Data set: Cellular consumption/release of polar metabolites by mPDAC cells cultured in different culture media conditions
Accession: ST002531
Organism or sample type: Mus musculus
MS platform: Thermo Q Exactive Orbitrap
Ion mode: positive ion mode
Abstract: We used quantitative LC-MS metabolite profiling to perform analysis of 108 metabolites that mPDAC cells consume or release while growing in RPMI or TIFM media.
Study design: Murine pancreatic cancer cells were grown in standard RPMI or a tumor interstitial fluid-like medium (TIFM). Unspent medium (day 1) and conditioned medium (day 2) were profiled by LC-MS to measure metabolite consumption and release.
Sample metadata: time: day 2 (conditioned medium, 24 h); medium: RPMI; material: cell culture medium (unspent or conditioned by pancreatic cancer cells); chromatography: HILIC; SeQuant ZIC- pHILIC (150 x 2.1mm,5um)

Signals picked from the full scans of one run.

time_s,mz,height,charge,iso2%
483,329.140,1.5e5,-,-
483,264.961,1.5e5,-,-
483,72.399,1.4e5,-,-
483,87.603,1.3e5,-,-
483,93.455,1.3e5,-,-
483,78.100,1.2e5,-,-
483,82.647,1.1e5,-,-
484,332.176,5.5e5,-,-
484,333.170,3.8e5,-,-
484,350.417,2.6e5,-,-
484,294.448,2.3e5,-,-
484,523.468,2.1e5,-,-
484,104.427,1.9e5,-,-
484,85.195,1.9e5,-,-
484,144.157,1.9e5,-,-
484,340.630,1.7e5,-,-
484,232.648,1.7e5,-,-
484,119.328,1.6e5,-,-
484,74.852,1.6e5,-,-
484,173.116,1.5e5,-,-
484,250.887,1.5e5,-,-
484,79.115,1.5e5,-,-
484,74.228,1.4e5,-,-
484,74.218,1.3e5,-,-
485,212.140,4.5e5,-,-
485,469.814,2.5e5,-,-
485,453.406,2.2e5,-,-
485,98.818,1.6e5,-,-
485,464.215,1.5e5,-,-
485,301.948,1.2e5,-,-
486,287.153,4.6e5,-,-
486,116.039,4.2e5,-,-
486,143.082,2.8e5,-,-
486,136.106,2.7e5,-,-
487,443.245,5.3e5,-,-
487,437.232,4.6e5,-,-
487,99.056,4.3e5,-,-
487,553.914,2.7e5,-,-
487,201.087,1.8e5,-,-
487,357.071,1.6e5,-,-
487,108.151,1.5e5,-,-
487,290.270,1.4e5,-,-
487,198.113,1.0e5,-,-
487,88.810,9.1e4,-,-
489,444.165,6.6e5,-,-
489,343.146,2.9e5,-,-
489,505.263,2.8e5,-,-
489,90.092,2.3e5,-,-
489,104.061,1.9e5,-,-
489,365.191,1.2e5,-,-
489,384.581,1.2e5,-,-
489,168.069,1.1e5,-,-
490,449.120,6.4e5,-,-
490,556.234,5.2e5,-,-
490,443.169,4.2e5,-,-
490,423.124,3.1e5,-,-
490,305.154,2.8e5,-,-
490,366.188,2.2e5,-,-
490,555.238,1.6e5,-,-
490,163.108,1.1e5,-,-
490,443.141,1.1e5,-,-
490,613.194,1.0e5,-,-
490,669.308,1.0e5,-,-
490,86.032,9.7e4,-,-
491,322.168,5.8e5,-,-
491,367.129,4.6e5,-,-
491,140.082,4.6e5,-,-
491,278.097,4.5e5,-,-
491,337.160,3.9e5,-,-
491,182.088,3.1e5,-,-
491,189.124,3.0e5,-,-
491,503.242,2.7e5,-,-
491,614.191,2.0e5,-,-
491,164.101,1.9e5,-,-
491,508.224,1.5e5,-,-
491,526.101,1.3e5,-,-
491,338.191,1.3e5,-,-
491,526.192,1.2e5,-,-
491,103.087,1.2e5,-,-
491,118.065,1.1e5,-,-
491,322.160,1.0e5,-,-
491,260.059,8.1e4,-,-
492,283.052,5.6e5,-,-
492,148.097,3.9e5,-,-
492,426.228,3.6e5,-,-
492,119.050,3.6e5,-,-
492,667.304,3.2e5,-,-
492,170.093,3.0e5,-,-
492,675.287,2.9e5,-,-
492,360.124,2.7e5,-,-
492,666.306,2.4e5,-,-
492,193.095,2.3e5,-,-
492,674.290,1.8e5,-,-
492,273.091,1.8e5,-,-
492,100.112,1.6e5,-,-
492,163.098,1.4e5,-,-
492,280.129,1.4e5,-,-
492,399.149,1.4e5,-,-
492,181.109,1.4e5,-,-
492,227.133,1.2e5,-,-
